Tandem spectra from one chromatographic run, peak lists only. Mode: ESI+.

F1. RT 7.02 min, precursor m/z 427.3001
427.2997, 999
425.2968, 51
425.2684, 80
425.2171, 117
425.1597, 69
412.3524, 124
400.9383, 80
395.2815, 91
393.3493, 62
393.2973, 66
345.2150, 80
311.0754, 87
307.1917, 95
307.1394, 69
259.1898, 84
253.1344, 77
251.1990, 73
247.2037, 87
223.1669, 80
202.0203, 80
194.9536, 91
191.0590, 69
185.0014, 69
123.1173, 87
111.0431, 80

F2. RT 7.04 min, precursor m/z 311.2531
311.2536, 999
309.1329, 86
293.2375, 45
271.2631, 83
259.9297, 45
206.1158, 55
135.0420, 38
123.1151, 45

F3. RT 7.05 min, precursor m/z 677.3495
677.3502, 999
675.4578, 96
674.9264, 22
674.4133, 25
599.4711, 21
597.4661, 32
577.4258, 21
576.4128, 20
575.4023, 26
558.3994, 77
557.4001, 174
513.3798, 25
413.1966, 28
377.2589, 30
355.2145, 19
337.1031, 40
313.6897, 20
312.2722, 19
309.1313, 19
287.1411, 21
265.1021, 29
243.1236, 19
239.0839, 54
223.1253, 22
175.1048, 21
166.0869, 21
144.0775, 19
124.0855, 21

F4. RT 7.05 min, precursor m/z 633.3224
633.3231, 999
631.4165, 98
619.3398, 74
554.4344, 80
553.4234, 98
537.8555, 71
529.3719, 89
514.3798, 226
513.3751, 178
485.3523, 95
469.3501, 137
377.2603, 116
375.8915, 77
372.2807, 65
365.2747, 68
365.1379, 65
331.9925, 104
323.1907, 71
315.1563, 62
283.1711, 62
274.9925, 77
266.1010, 68
243.1296, 71
196.0989, 71
195.0594, 65
190.1258, 71
187.1004, 71
142.9351, 65

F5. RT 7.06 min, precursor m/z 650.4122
626.2017, 81
593.2095, 74
575.4117, 274
572.4666, 226
571.6664, 81
571.4614, 377
570.4593, 999
553.4333, 159
531.3646, 74
513.3375, 85
483.3629, 74
473.1525, 81
463.3307, 85
440.2045, 74
428.9149, 92
395.3210, 81
365.1324, 137
354.2110, 74
337.0970, 107
332.1338, 74
319.2035, 78
259.1994, 74
229.1241, 115
227.1676, 74
207.1189, 74
199.1061, 81
143.0864, 96
99.0389, 74

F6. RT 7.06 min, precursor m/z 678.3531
678.3524, 999
676.4669, 92
675.4630, 200
626.9084, 86
598.4657, 92
597.4009, 127
558.4019, 299
557.4022, 541
448.2458, 83
434.3466, 80
377.2584, 105
365.2671, 80
337.2039, 89
337.1040, 99
333.2343, 76
324.3319, 76
285.2745, 80
283.2645, 130
270.2490, 80
265.1501, 80
265.0987, 111
239.0867, 194
222.1315, 80
219.0929, 80
190.0956, 80
181.0529, 76
151.0349, 108
142.9348, 111

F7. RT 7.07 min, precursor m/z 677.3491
677.3492, 999
675.4653, 106
674.5411, 42
597.5467, 44
590.2982, 57
577.4299, 59
558.4001, 190
557.4002, 271
521.3798, 44
469.3804, 42
360.0838, 42
338.1086, 44
337.0968, 55
333.1793, 47
301.3171, 55
284.1675, 53
267.1822, 42
243.1129, 44
239.0895, 82
234.0665, 55
222.1435, 49
221.1467, 57
199.0950, 42
197.0775, 44
177.1100, 42
143.1055, 76
142.9385, 57
102.0672, 47

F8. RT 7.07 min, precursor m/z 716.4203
714.4532, 64
714.3754, 56
713.5128, 50
713.3849, 64
652.4216, 58
635.4097, 66
621.4476, 136
620.4398, 382
619.4378, 999
619.2757, 62
601.4282, 132
559.2892, 58
489.0695, 47
419.2322, 47
415.2928, 47
386.2540, 68
377.2631, 95
365.2520, 74
365.1324, 68
282.2448, 50
271.1224, 50
250.8274, 52
231.1132, 52
211.1499, 64
155.0959, 47
133.0818, 74
131.0689, 50
102.0672, 52

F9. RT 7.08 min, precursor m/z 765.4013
765.4006, 999
763.4311, 94
757.7988, 78
686.5097, 84
665.4691, 175
664.4701, 159
663.4547, 84
646.4546, 231
645.4573, 187
567.3915, 69
508.4052, 69
507.4039, 109
452.3299, 134
443.2383, 84
425.2295, 69
423.2925, 66
411.2027, 69
397.2010, 69
371.1615, 87
352.1598, 66
295.1882, 69
266.1076, 78
257.8089, 72
243.9417, 62
200.1005, 62
195.0563, 75
175.1496, 72
154.9993, 75

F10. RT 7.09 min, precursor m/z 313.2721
313.2715, 999
311.2455, 126
299.2947, 126
295.2087, 137
281.2458, 114
271.2650, 108
270.3144, 137
270.2327, 126
267.2310, 114
258.2447, 114
256.8649, 108
253.2578, 211
251.2180, 126
234.1912, 114
223.2056, 137
211.2077, 108
209.1900, 114
187.1304, 108
170.1989, 114
161.1281, 108
161.0953, 131
149.0606, 194
136.1149, 137
135.0417, 114
121.0983, 108
117.0889, 114
116.9835, 154
96.0874, 137

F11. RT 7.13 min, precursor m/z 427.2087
427.2080, 999
425.2212, 32
411.3638, 25
407.2690, 24
402.2172, 25
389.3038, 25
347.2483, 28
326.2739, 29
324.3534, 25
324.3187, 24
311.1665, 27
301.1365, 28
277.2058, 25
267.2244, 32
252.2052, 29
230.1017, 32
228.1004, 27
197.1137, 24
188.1280, 35
187.1086, 25
177.1602, 25
162.1011, 33
151.0949, 30
151.0251, 25
149.0283, 27
147.1121, 27
136.1241, 25
107.0682, 25

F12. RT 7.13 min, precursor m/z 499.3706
499.3722, 596
497.3568, 999
497.2859, 77
493.3417, 175
491.8534, 160
491.3495, 123
490.8495, 338
482.3839, 103
467.3204, 100
465.3128, 63
457.2325, 66
453.2774, 69
427.3270, 66
415.8195, 63
413.2653, 97
397.2048, 63
395.2208, 66
384.7315, 66
381.2530, 66
351.2797, 66
328.2536, 66
309.2825, 66
291.2119, 63
289.1729, 69
286.2121, 74
271.1878, 66
228.0764, 63
133.0839, 112

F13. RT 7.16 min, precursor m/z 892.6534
892.6547, 999
889.5375, 26
877.6332, 27
876.6295, 27
875.6390, 122
639.3143, 28
504.3022, 26
479.3306, 23
466.2923, 22
406.2182, 21
402.1891, 25
398.3823, 21
392.2473, 28
385.1232, 26
329.2989, 21
311.1523, 25
309.1904, 43
303.1799, 25
287.1849, 24
285.2810, 28
275.1671, 22
252.0504, 24
218.0992, 21
198.1141, 31
177.1072, 21
166.0868, 21
131.0662, 26
102.0691, 25

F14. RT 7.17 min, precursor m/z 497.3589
497.3577, 999
495.3459, 91
495.2634, 62
479.3480, 67
477.3477, 50
457.3328, 86
452.3701, 69
451.3571, 139
433.1952, 55
417.3289, 50
355.2293, 53
329.2123, 50
328.6786, 62
309.2754, 50
305.2189, 50
279.2353, 53
261.2390, 50
260.1668, 50
245.1368, 55
238.2260, 55
219.2074, 57
178.1008, 57
177.0876, 55
168.0681, 55
164.0713, 55
155.0982, 65
121.0960, 57
107.0722, 48

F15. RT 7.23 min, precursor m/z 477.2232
477.2224, 999
475.3235, 77
395.2774, 71
389.1795, 105
341.2759, 65
297.0801, 63
285.2577, 68
275.1639, 63
270.2358, 63
269.2456, 134
245.1323, 68
241.1610, 63
214.1680, 65
201.1649, 63
193.1561, 63
185.1069, 77
181.0835, 68
174.1327, 74
163.0822, 68
159.0978, 63
141.0886, 63
135.0754, 63
135.0453, 65
133.0611, 65
123.0798, 68
119.0808, 77
105.0733, 63
95.0553, 77

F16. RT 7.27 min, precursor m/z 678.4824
678.4808, 999
674.5856, 82
674.5452, 119
674.4875, 78
605.4556, 89
493.2818, 82
443.2884, 93
439.2081, 86
437.3434, 75
417.2520, 75
413.2532, 75
399.2640, 93
368.2255, 89
356.1820, 93
349.2704, 168
335.2208, 71
315.2163, 82
312.2943, 71
311.2156, 71
307.7181, 71
286.2929, 75
285.8456, 78
283.2560, 183
281.2357, 75
252.1421, 78
222.7928, 75
163.1051, 89
143.0769, 71

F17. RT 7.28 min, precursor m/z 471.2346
471.2347, 999
439.3582, 18
439.3122, 20
436.3253, 18
433.1623, 32
391.3391, 19
384.7003, 17
375.3520, 17
348.2456, 20
333.2071, 18
323.2586, 23
296.1967, 19
285.2778, 19
240.0816, 18
229.1978, 17
223.0886, 25
219.1687, 24
151.0984, 17
142.9360, 25
141.9305, 19
139.0696, 16
137.0955, 16
133.1001, 16
125.0941, 16
121.1037, 16
111.1132, 20
105.0697, 19
97.0662, 16

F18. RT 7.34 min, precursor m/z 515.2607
515.2614, 999
513.3519, 200
512.3308, 32
481.3263, 15
456.3120, 17
455.3122, 47
437.4001, 18
436.3954, 60
412.3177, 15
411.3100, 26
398.2756, 58
397.2692, 87
391.3483, 18
390.7291, 15
387.3018, 22
347.2474, 15
329.2102, 40
303.1905, 17
284.2654, 16
283.2618, 48
239.2349, 19
239.1512, 19
222.2442, 14
207.1275, 15
143.0154, 35
142.9371, 71
111.0827, 15
107.0826, 14

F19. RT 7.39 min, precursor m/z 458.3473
458.3525, 999
456.3668, 261
424.3894, 225
423.2965, 270
414.2157, 207
411.2179, 216
353.1753, 189
311.2500, 351
283.2706, 315
231.2068, 243
227.1856, 234
226.1888, 189
215.1876, 225
206.1415, 378
203.0899, 225
200.1455, 198
188.1299, 324
187.0950, 315
185.1151, 198
184.1209, 189
177.1047, 198
167.1005, 198
159.1154, 225
149.1011, 207
121.1020, 198
107.0867, 360
103.0538, 216
95.0883, 180

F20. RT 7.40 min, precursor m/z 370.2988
370.2982, 999
368.4113, 88
356.0609, 57
354.2822, 95
325.2226, 78
324.3190, 64
297.2174, 71
274.2842, 68
268.9759, 68
268.2655, 78
231.0497, 74
212.2405, 68
211.2417, 135
208.0987, 74
206.1958, 71
201.9921, 71
201.0128, 74
189.1648, 78
136.9931, 68
133.1024, 68
115.0753, 71
109.1021, 74

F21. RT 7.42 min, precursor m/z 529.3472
529.3478, 999
527.3347, 176
500.8351, 90
471.2998, 93
453.4004, 133
452.3948, 319
447.2516, 83
436.3678, 120
435.3674, 754
417.7437, 76
413.2593, 100
411.2808, 86
397.2670, 256
373.2866, 110
371.2612, 103
357.2373, 90
353.2016, 76
327.2295, 106
327.1345, 80
323.2266, 90
313.2111, 299
283.1530, 76
250.1226, 76
207.1094, 83
166.0793, 86
133.0658, 80
112.0794, 76
109.0980, 73

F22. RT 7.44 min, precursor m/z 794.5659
794.5654, 999
791.6173, 66
790.6137, 60
790.5347, 22
790.0429, 22
781.5292, 57
762.8754, 22
756.4584, 22
710.3477, 22
674.3998, 24
668.1206, 23
659.4076, 22
559.2891, 27
520.8260, 23
485.3524, 35
481.3834, 22
471.1783, 23
453.3114, 23
412.2757, 22
323.2694, 24
311.2950, 31
283.2612, 222
265.1614, 24
236.1180, 25
235.8309, 22
227.1586, 24
174.1590, 29
155.0662, 24

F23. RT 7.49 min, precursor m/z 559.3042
557.3862, 239
556.3835, 223
521.3693, 215
480.4035, 487
479.3968, 999
455.3267, 396
435.3653, 223
391.2921, 338
347.2525, 256
314.8564, 190
309.2781, 528
291.1983, 206
284.1775, 281
279.1624, 206
246.2543, 190
230.1470, 206
221.1355, 289
177.1130, 190
166.0869, 281
155.1008, 256
145.0983, 215
142.9360, 801
131.0051, 206
123.0415, 198
121.0983, 338
109.1042, 190
107.0867, 198
107.0703, 190

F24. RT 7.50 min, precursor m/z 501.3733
501.3741, 999
499.3682, 81
498.3595, 131
461.2276, 30
454.1711, 27
441.2244, 24
440.3255, 30
416.9515, 24
414.3897, 27
413.2007, 25
406.3483, 37
393.4219, 28
389.7080, 30
381.2841, 28
375.1749, 43
317.1608, 25
306.2620, 31
285.1838, 24
279.1840, 35
275.2761, 27
275.2332, 24
213.1422, 27
209.1554, 28
173.0953, 27
151.0715, 24
147.1127, 24
135.1147, 29
116.0756, 24

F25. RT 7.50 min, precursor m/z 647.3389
647.3401, 999
645.4295, 73
543.3852, 83
528.3950, 110
527.3911, 184
524.8903, 37
502.3533, 35
446.8201, 32
397.2524, 41
353.1566, 37
347.2522, 39
336.8609, 39
295.6906, 34
265.1020, 45
239.0839, 51
237.0660, 58
221.1388, 41
215.1876, 35
212.9797, 37
199.1246, 44
177.1100, 38
166.9952, 34
146.0939, 69
141.1136, 66
139.0743, 34
133.0831, 32
132.0105, 32
112.0877, 34

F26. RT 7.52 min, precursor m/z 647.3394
647.3394, 999
645.4388, 10
568.4733, 14
567.3833, 25
544.3754, 12
543.3860, 20
528.3932, 31
527.3903, 95
484.3737, 10
483.3639, 10
435.2989, 12
309.1278, 14
288.1455, 10
287.1416, 11
283.1137, 15
265.1008, 23
243.1228, 18
239.0864, 35
237.0729, 9
199.0931, 9
195.0571, 15
193.0432, 10
177.1093, 9
177.0518, 9
142.9371, 17
141.1132, 10
133.0831, 14
117.0889, 10

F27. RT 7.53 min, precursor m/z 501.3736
501.3759, 999
499.3712, 145
499.3187, 59
498.4663, 57
498.3580, 145
482.4048, 54
481.3922, 67
480.6683, 52
467.3338, 88
446.2950, 65
442.2260, 52
438.8125, 54
406.3468, 54
383.2823, 98
345.2137, 57
309.2779, 98
299.2569, 52
263.1967, 52
247.1600, 54
218.1934, 49
215.1381, 54
215.0973, 77
203.0928, 59
171.1157, 52
143.1055, 52
141.1099, 52
107.0847, 52
107.0456, 54

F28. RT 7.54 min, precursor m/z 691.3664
691.3649, 999
614.4810, 22
611.4119, 34
603.3149, 17
591.4284, 49
589.4310, 27
587.3978, 31
573.4213, 19
572.4183, 117
571.4170, 259
568.4861, 18
527.3925, 30
428.8163, 17
391.2732, 44
368.2905, 17
365.1324, 18
327.1364, 28
311.2909, 17
309.1273, 22
283.1131, 37
265.1004, 19
243.1102, 26
233.1488, 17
167.1134, 17
142.9361, 27
133.0978, 17
120.9452, 16
110.1033, 16

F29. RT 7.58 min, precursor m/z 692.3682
692.3679, 999
690.4798, 187
690.1537, 82
690.0001, 123
689.4932, 178
681.4757, 66
612.4793, 114
611.4695, 263
572.4143, 389
571.4178, 841
523.3572, 71
499.3734, 75
479.3290, 82
391.2699, 78
365.1402, 78
357.2372, 69
309.1244, 98
287.1461, 87
257.0035, 78
239.0862, 101
237.0683, 91
233.1730, 64
195.0604, 87
177.1145, 103
142.9387, 96
133.0856, 89
129.0486, 69
97.0976, 66

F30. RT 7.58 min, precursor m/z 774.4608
763.6168, 21
699.5189, 41
694.4582, 22
691.3726, 22
680.4886, 22
679.4857, 97
678.4838, 388
677.4785, 999
676.5131, 22
674.5432, 30
673.5894, 22
673.5261, 38
672.5278, 29
659.4731, 120
542.7450, 23
500.4079, 21
390.6859, 22
325.2815, 21
249.2052, 24
219.1724, 22
200.9310, 21
180.9566, 22
142.9366, 21

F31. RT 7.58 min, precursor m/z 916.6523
916.6539, 345
912.6147, 151
912.4883, 144
789.9915, 935
780.4282, 161
779.4193, 271
678.9737, 154
677.9766, 999
675.9837, 238
655.9713, 174
565.9615, 731
545.9573, 154
543.9579, 144
523.9484, 148
453.9463, 466
433.9431, 362
431.9400, 151
341.9350, 255
339.9353, 201
321.9298, 523
320.9225, 141
310.2794, 154
309.2765, 684
259.9369, 161
247.9274, 178
245.9335, 305
236.9570, 148
229.9212, 211

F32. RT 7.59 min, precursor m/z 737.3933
737.3942, 100
735.3896, 999
656.5264, 21
655.4933, 37
635.4677, 23
617.4581, 23
616.4496, 133
615.4421, 215
365.1366, 32
265.1000, 35
239.0838, 48
142.9374, 22

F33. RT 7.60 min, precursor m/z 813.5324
811.4772, 55
810.5276, 49
810.4892, 43
726.2049, 45
722.5029, 100
721.5059, 784
718.5502, 83
717.5539, 399
716.5509, 999
584.9243, 42
522.2835, 64
485.2534, 149
441.2287, 117
368.2026, 45
323.6949, 49
311.9913, 45
310.2799, 59
309.2832, 85
295.1813, 51
246.1763, 49
227.1976, 42
219.0988, 43
201.0015, 49
199.1202, 40
170.0147, 43
135.0384, 40
133.0863, 43
111.1216, 42

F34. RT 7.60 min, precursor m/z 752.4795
750.5083, 171
749.4816, 85
748.9745, 85
677.4759, 349
674.5345, 141
673.5235, 460
672.5240, 999
671.5475, 78
657.5354, 82
656.5266, 208
655.4887, 111
621.4000, 89
518.2939, 82
482.2998, 82
467.9341, 78
445.2790, 78
441.2290, 227
423.2082, 115
391.3660, 78
328.9889, 85
328.1744, 89
300.1517, 78
277.0967, 78
252.9256, 82
235.1292, 78
224.1094, 89
183.1026, 82
166.9977, 78

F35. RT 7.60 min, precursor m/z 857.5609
855.6064, 72
855.5239, 52
854.6138, 86
853.6097, 80
766.5349, 84
765.5309, 589
764.7145, 47
762.5775, 47
761.5792, 305
760.5792, 999
531.2867, 47
529.2775, 49
466.3462, 95
441.2245, 194
432.9969, 49
430.2789, 52
370.3154, 45
364.2153, 45
361.2693, 47
335.1735, 47
309.2775, 103
250.0942, 47
215.1610, 51
205.9902, 43
155.1132, 47
153.0869, 47
137.1351, 45
109.1041, 45

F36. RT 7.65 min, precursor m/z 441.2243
441.2234, 999
439.3150, 76
438.3097, 27
424.3654, 23
423.3562, 65
361.3242, 25
359.2957, 24
339.2881, 30
273.2296, 18
257.2401, 18
217.1960, 28
215.1789, 27
206.1408, 64
203.1795, 34
193.0760, 18
188.1270, 258
183.1376, 21
177.1061, 18
175.1465, 25
171.1261, 18
163.1458, 23
161.1284, 25
160.9666, 18
151.0957, 43
145.1008, 19
131.0847, 21
121.0984, 19
119.0852, 31

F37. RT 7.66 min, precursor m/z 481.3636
481.3632, 999
479.3465, 248
467.8181, 58
467.3151, 55
465.3787, 64
464.2771, 67
463.4087, 41
460.4167, 67
445.3630, 79
442.2436, 50
441.2210, 108
355.1172, 64
338.3038, 55
303.2909, 55
284.2698, 64
241.1530, 55
221.1312, 61
193.1202, 55
193.0953, 67
151.0691, 64
143.0009, 76
141.1146, 117
131.0870, 55
109.0606, 64

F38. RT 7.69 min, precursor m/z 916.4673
916.4644, 322
901.9880, 87
789.9882, 883
770.9742, 90
678.9780, 99
677.9771, 999
657.9719, 148
635.9603, 116
577.2958, 131
566.9496, 90
565.9611, 372
545.9514, 145
543.9595, 168
454.9335, 151
453.9430, 209
433.9412, 107
431.9472, 157
413.9312, 125
377.1971, 395
339.9413, 157
321.9275, 293
320.9154, 110
319.9326, 105
299.9271, 87
250.9087, 229
247.9276, 192
177.0903, 308
105.0334, 119

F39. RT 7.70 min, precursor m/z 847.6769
846.0406, 202
845.6052, 228
839.6567, 202
835.0237, 228
831.6127, 263
830.6335, 202
829.6266, 570
807.9954, 272
405.3192, 210
347.2734, 202
345.2763, 202
340.2922, 202
299.9277, 210
291.2118, 210
290.2472, 228
289.2352, 657
255.2277, 237
232.2070, 307
231.1920, 666
207.1446, 219
177.1443, 193
175.1328, 316
175.0758, 219
173.1513, 999
135.1192, 210
128.0769, 193
117.0918, 228
115.1087, 649

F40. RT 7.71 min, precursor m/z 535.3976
535.3992, 999
533.3482, 58
532.4065, 43
530.3727, 53
529.8681, 86
529.3640, 162
527.9420, 41
527.8856, 163
527.3882, 256
527.1317, 38
526.8845, 669
518.8855, 52
388.2728, 40
385.7881, 40
383.7455, 38
341.7794, 38
329.2171, 40
314.7435, 57
281.0524, 43
237.1548, 43
199.1173, 48
180.9994, 60
177.1118, 40
146.0939, 45
133.0834, 76
129.0689, 40
117.0910, 40
102.0672, 41

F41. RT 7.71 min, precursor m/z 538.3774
538.3844, 637
536.3999, 613
535.9008, 999
535.3962, 910
530.3578, 149
529.8633, 339
529.3643, 386
527.8868, 297
527.3854, 432
526.8884, 706
457.3436, 130
428.2563, 135
427.2982, 107
300.2240, 116
297.2138, 112
285.0109, 116
283.2650, 139
257.2431, 158
239.1491, 102
229.1526, 167
221.1329, 200
207.1332, 116
166.0894, 107
134.0935, 116
133.0860, 186
118.0914, 102
116.0563, 107
103.0396, 130

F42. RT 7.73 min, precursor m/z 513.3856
513.3802, 999
511.3434, 301
507.8586, 123
507.3502, 163
506.3682, 89
505.8724, 151
505.3708, 335
504.8701, 509
496.8516, 52
470.3867, 63
455.3205, 57
427.2913, 50
423.2759, 50
397.2642, 55
392.7486, 59
384.2441, 52
361.2336, 54
347.2134, 125
329.2075, 67
289.1662, 54
252.1673, 50
188.1261, 95
177.1116, 61
133.0857, 196
131.0824, 48
123.0776, 69
109.1021, 50
102.0651, 54

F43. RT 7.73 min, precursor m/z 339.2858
339.2856, 999
337.2039, 34
337.1031, 307
321.2112, 65
257.2531, 36
241.2135, 31
239.1398, 31
203.1777, 32
197.0104, 34
195.0701, 34
189.0062, 32
172.9985, 34
167.0003, 34
152.9934, 32
142.9995, 31
135.1262, 34
131.0801, 31
127.0754, 31

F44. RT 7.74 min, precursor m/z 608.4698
608.4724, 414
606.3983, 111
592.4496, 63
591.4412, 324
485.3654, 63
441.3565, 66
395.3644, 63
348.2085, 66
340.2226, 108
328.2299, 84
327.2256, 552
323.2479, 63
311.0262, 60
310.2801, 195
309.2765, 999
297.2789, 72
297.0938, 75
285.2711, 72
283.1695, 60
254.9755, 72
221.1429, 69
201.1621, 66
142.1130, 63
141.1135, 96
133.0863, 123
119.0786, 63
107.0188, 63
95.0824, 69

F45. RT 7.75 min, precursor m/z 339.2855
339.2847, 999
337.1039, 286
321.2099, 82
298.1399, 49
283.1259, 46
255.0897, 63
227.0622, 39
217.0435, 56
205.1976, 46
201.0224, 41
197.1610, 49
197.0466, 46
189.0034, 46
177.0861, 51
170.9886, 53
163.0745, 44
161.1078, 46
119.0829, 51

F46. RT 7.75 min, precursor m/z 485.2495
485.2510, 999
483.3770, 306
482.3678, 99
474.4116, 31
451.3385, 32
441.1350, 32
425.3563, 30
406.3505, 43
393.3586, 30
361.2653, 32
321.2028, 35
311.2567, 44
292.8017, 31
283.2597, 31
276.8318, 34
264.2296, 35
257.0081, 32
239.2289, 34
216.1247, 31
188.1052, 38
177.1113, 30
155.0983, 34
141.1151, 52
133.0856, 55
131.0869, 31
125.1018, 39
110.1014, 32
97.1112, 30

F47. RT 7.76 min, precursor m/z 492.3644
492.3635, 999
490.3606, 23
489.3593, 37
485.8329, 20
485.3337, 39
483.3665, 34
482.8621, 57
439.3577, 22
373.2054, 44
370.7346, 24
362.2184, 30
357.3365, 23
353.2178, 20
313.3125, 39
285.2745, 29
254.1443, 33
243.1491, 26
221.1341, 30
210.1097, 32
208.1444, 22
199.1242, 30
177.1113, 44
173.1280, 24
149.0961, 20
133.0898, 27
120.0830, 18
109.0997, 18
109.0674, 21

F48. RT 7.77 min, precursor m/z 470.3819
470.3809, 644
463.3199, 99
426.1808, 61
407.3294, 99
403.1746, 76
351.1944, 129
340.2123, 101
313.3078, 89
312.2580, 58
311.2470, 99
293.2033, 58
274.1753, 58
243.1497, 68
232.1284, 66
226.2574, 58
221.1393, 119
210.1110, 63
206.1364, 249
199.1382, 107
189.1309, 127
188.1265, 999
188.0970, 84
177.1101, 127
170.1131, 84
166.0893, 140
134.0927, 76
133.0873, 91
97.0603, 61

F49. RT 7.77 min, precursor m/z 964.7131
964.7123, 999
962.6093, 159
961.6129, 129
947.6854, 77
922.0131, 156
836.4046, 64
826.9097, 64
683.5222, 64
631.3863, 77
617.3323, 64
531.3276, 61
529.3314, 61
523.3599, 86
521.3930, 61
495.3679, 64
493.3561, 70
492.3694, 202
454.9337, 67
439.3329, 77
411.2023, 61
317.1995, 67
298.9574, 61
295.1800, 74
223.0985, 64
200.0273, 64
163.0060, 61
133.0820, 120
102.0651, 83

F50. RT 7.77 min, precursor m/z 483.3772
483.3780, 642
481.4336, 58
481.3616, 999
480.8314, 51
480.3454, 85
458.1028, 62
451.3401, 69
449.3258, 60
441.1183, 53
424.0942, 67
405.3650, 104
384.3213, 55
362.2560, 60
340.3875, 55
334.1476, 51
333.7951, 53
281.2322, 48
208.9282, 51
205.1919, 48
199.1481, 51
196.1194, 48
195.1200, 131
193.1283, 51
191.1029, 71
188.1024, 51
155.0982, 64
127.1493, 48
95.0882, 64

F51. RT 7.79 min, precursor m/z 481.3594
481.3575, 999
479.3402, 379
463.3870, 83
452.3000, 55
439.1345, 52
425.3317, 69
405.3605, 60
401.1186, 55
383.3110, 52
339.1745, 55
327.2349, 55
284.0165, 55
249.1329, 55
243.2061, 63
241.9273, 55
240.1216, 63
239.2351, 63
205.1179, 77
195.1273, 98
189.1073, 55
188.0998, 57
184.0264, 66
145.0096, 63
135.1192, 57
132.9716, 66
123.1129, 57
121.9750, 63
107.0825, 60

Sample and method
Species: Homo sapiens
Acquired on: maXis
Sample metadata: material: skin swab
Title: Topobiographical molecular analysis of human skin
